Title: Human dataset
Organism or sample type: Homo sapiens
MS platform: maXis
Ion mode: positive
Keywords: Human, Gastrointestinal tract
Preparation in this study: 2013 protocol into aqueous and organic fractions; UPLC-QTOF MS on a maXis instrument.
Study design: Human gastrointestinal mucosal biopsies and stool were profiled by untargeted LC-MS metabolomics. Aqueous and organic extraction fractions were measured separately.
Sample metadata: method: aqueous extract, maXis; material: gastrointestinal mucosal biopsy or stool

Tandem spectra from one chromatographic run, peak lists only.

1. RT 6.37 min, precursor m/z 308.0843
picco 122.9994: 15
picco 128.0580: 11
picco 129.0680: 25
picco 155.0580: 8
picco 158.9734: 100
picco 159.9751: 23
picco 160.9716: 97
picco 162.9700: 27
picco 275.0306: 8
picco 277.0353: 10

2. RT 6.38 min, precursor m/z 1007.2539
picco 101.0692: 30
picco 114.0511: 38
picco 120.0773: 47
picco 129.0995: 100
picco 130.1029: 33
picco 136.0723: 60
picco 159.0738: 43
picco 201.1166: 57
picco 230.1043: 30
picco 258.1035: 44

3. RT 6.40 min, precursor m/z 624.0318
picco 393.9690: 3
picco 475.9925: 3
picco 477.9879: 5
picco 540.0051: 11
picco 558.0150: 4
picco 622.0297: 100
picco 624.0333: 2

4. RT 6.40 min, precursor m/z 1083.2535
picco 120.0793: 63
picco 129.1021: 100
picco 187.1076: 30
picco 201.1203: 22
picco 215.1012: 22
picco 228.1692: 22
picco 233.1641: 19
picco 243.1364: 18
picco 244.0942: 29
picco 261.1583: 22

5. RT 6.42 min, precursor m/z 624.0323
picco 331.9527: 2
picco 393.9710: 4
picco 413.9766: 2
picco 455.9855: 3
picco 475.9932: 3
picco 477.9885: 5
picco 540.0055: 11
picco 558.0148: 4
picco 622.0295: 100
picco 624.0338: 3

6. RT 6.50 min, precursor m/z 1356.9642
picco 110.0722: 25
picco 120.0822: 100
picco 129.1038: 65
picco 136.0767: 51
picco 189.1252: 30
picco 200.1046: 27
picco 226.1224: 28
picco 226.1590: 33
picco 231.0989: 27
picco 284.1279: 58

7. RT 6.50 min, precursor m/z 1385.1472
picco 110.0725: 29
picco 120.0820: 100
picco 129.1034: 42
picco 136.0761: 94
picco 185.1660: 29
picco 189.1259: 39
picco 219.1140: 31
picco 249.1603: 27
picco 284.1267: 99
picco 974.5381: 29

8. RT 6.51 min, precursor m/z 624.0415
picco 393.9751: 3
picco 455.9931: 2
picco 475.9973: 3
picco 477.9947: 4
picco 540.0121: 11
picco 541.0155: 2
picco 558.0232: 4
picco 622.0378: 100
picco 624.0416: 2

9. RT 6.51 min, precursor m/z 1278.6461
picco 110.0709: 29
picco 120.0823: 100
picco 129.1033: 81
picco 136.0772: 58
picco 189.1242: 56
picco 203.1050: 24
picco 284.1269: 62
picco 656.8542: 21
picco 684.6163: 23
picco 685.1223: 22

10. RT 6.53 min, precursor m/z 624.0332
picco 393.9704: 3
picco 413.9763: 2
picco 455.9864: 3
picco 475.9926: 3
picco 477.9883: 4
picco 540.0054: 13
picco 558.0164: 4
picco 622.0302: 100

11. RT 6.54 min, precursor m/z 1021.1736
picco 120.0795: 100
picco 129.1036: 86
picco 136.0739: 42
picco 187.1417: 26
picco 205.0990: 30
picco 216.0969: 37
picco 244.0899: 30
picco 259.1053: 38
picco 823.5087: 25
picco 824.0032: 34

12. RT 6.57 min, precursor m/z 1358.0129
picco 110.0732: 24
picco 120.0814: 100
picco 129.1038: 56
picco 136.0766: 39
picco 169.0993: 19
picco 189.1264: 37
picco 284.1270: 41
picco 684.8758: 20
picco 913.1649: 20
picco 974.8646: 20

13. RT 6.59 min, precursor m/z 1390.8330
picco 120.0809: 86
picco 129.1021: 79
picco 136.0764: 79
picco 143.1169: 31
picco 189.1229: 75
picco 249.1620: 34
picco 284.1244: 100
picco 684.8633: 33
picco 730.8890: 31
picco 731.1439: 36

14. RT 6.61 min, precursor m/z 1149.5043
picco 110.0701: 25
picco 120.0786: 85
picco 129.0999: 100
picco 136.0728: 57
picco 185.1227: 22
picco 201.1175: 21
picco 219.1094: 25
picco 226.1143: 24
picco 284.1194: 39
picco 657.0842: 20

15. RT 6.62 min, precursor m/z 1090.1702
picco 120.0786: 100
picco 129.1001: 62
picco 136.0730: 27
picco 216.0937: 22
picco 259.1004: 25
picco 630.9112: 21
picco 716.4312: 22
picco 823.9998: 22
picco 889.5120: 21
picco 1047.5865: 25

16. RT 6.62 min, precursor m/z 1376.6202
picco 110.0695: 21
picco 120.0792: 100
picco 129.1021: 62
picco 136.0729: 41
picco 169.0918: 23
picco 189.1216: 39
picco 191.1172: 21
picco 284.1199: 70
picco 685.1052: 28
picco 730.8801: 58

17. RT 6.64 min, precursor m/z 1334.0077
picco 110.0718: 53
picco 120.0801: 100
picco 129.1020: 99
picco 136.0757: 55
picco 189.1237: 56
picco 191.1158: 32
picco 201.1222: 36
picco 284.1224: 83
picco 369.2117: 40
picco 730.8981: 31

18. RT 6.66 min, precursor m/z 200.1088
picco 106.0662: 35
picco 107.0734: 5
picco 108.0454: 20
picco 109.0535: 100
picco 110.0574: 7
picco 165.0717: 5
picco 168.0580: 6
picco 181.0912: 7
picco 185.0839: 8
picco 200.1089: 33

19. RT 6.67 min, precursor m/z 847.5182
picco 110.0728: 71
picco 120.0816: 53
picco 129.1039: 100
picco 130.0660: 37
picco 136.0772: 73
picco 159.0931: 69
picco 167.0834: 24
picco 183.1508: 35
picco 242.1538: 24
picco 812.7804: 34

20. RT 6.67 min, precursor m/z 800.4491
picco 110.0730: 46
picco 120.0816: 64
picco 129.1039: 100
picco 130.0661: 26
picco 136.0775: 61
picco 159.0933: 44
picco 173.1295: 26
picco 183.1507: 26
picco 185.1658: 22
picco 213.1618: 23

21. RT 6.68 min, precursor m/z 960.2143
picco 110.0731: 39
picco 120.0827: 62
picco 129.1038: 100
picco 136.0772: 37
picco 159.0940: 35
picco 213.0905: 22
picco 216.1362: 20
picco 270.1837: 27
picco 812.4482: 23
picco 812.7816: 22

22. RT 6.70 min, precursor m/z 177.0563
picco 93.0325: 3
picco 94.0408: 2
picco 109.9069: 2
picco 121.0298: 33
picco 122.0305: 7
picco 138.8242: 2
picco 148.9516: 2
picco 149.0252: 100
picco 150.0280: 17

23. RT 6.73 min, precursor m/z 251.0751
picco 130.0107: 13
picco 149.0244: 100
picco 159.0221: 13
picco 177.0023: 16
picco 186.0063: 21
picco 193.9966: 17
picco 195.0172: 31
picco 204.9568: 14
picco 207.0318: 34
picco 238.9680: 13

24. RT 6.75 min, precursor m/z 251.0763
picco 93.9904: 16
picco 122.0066: 16
picco 130.0116: 18
picco 149.0245: 100
picco 158.0096: 20
picco 186.0064: 17
picco 193.9919: 20
picco 195.0136: 22
picco 196.9731: 16
picco 203.0017: 20

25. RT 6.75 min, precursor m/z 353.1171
picco 139.0158: 18
picco 149.0246: 46
picco 167.9960: 23
picco 177.0034: 37
picco 186.0087: 61
picco 195.0132: 100
picco 204.0180: 74
picco 209.0294: 16
picco 223.0447: 24
picco 225.0471: 16

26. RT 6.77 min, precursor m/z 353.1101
picco 93.9888: 8
picco 111.9964: 11
picco 130.0100: 10
picco 149.0212: 37
picco 176.9989: 19
picco 186.0056: 31
picco 195.0102: 100
picco 197.0086: 8
picco 204.0166: 21
picco 223.0421: 13

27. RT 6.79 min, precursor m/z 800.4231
picco 102.0507: 20
picco 110.0699: 64
picco 120.0784: 30
picco 129.1010: 100
picco 130.0635: 17
picco 136.0732: 53
picco 159.0892: 32
picco 173.1250: 20
picco 201.1199: 17
picco 215.1354: 20

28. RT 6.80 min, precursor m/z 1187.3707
picco 120.0795: 100
picco 129.1011: 60
picco 136.0729: 62
picco 157.1322: 25
picco 189.1210: 36
picco 203.0997: 26
picco 226.1170: 22
picco 245.0734: 22
picco 284.1223: 42
picco 656.3367: 22

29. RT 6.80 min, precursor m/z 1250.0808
picco 120.0798: 61
picco 129.0636: 33
picco 129.1001: 100
picco 136.0746: 96
picco 201.1187: 34
picco 245.0733: 28
picco 284.1217: 80
picco 624.8035: 31
picco 684.6119: 28
picco 684.8503: 34

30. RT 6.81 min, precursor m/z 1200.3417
picco 110.0690: 59
picco 120.0795: 100
picco 129.1009: 85
picco 136.0735: 92
picco 189.1236: 38
picco 204.0798: 46
picco 284.1216: 62
picco 684.6036: 49
picco 684.8453: 33
picco 780.3894: 37
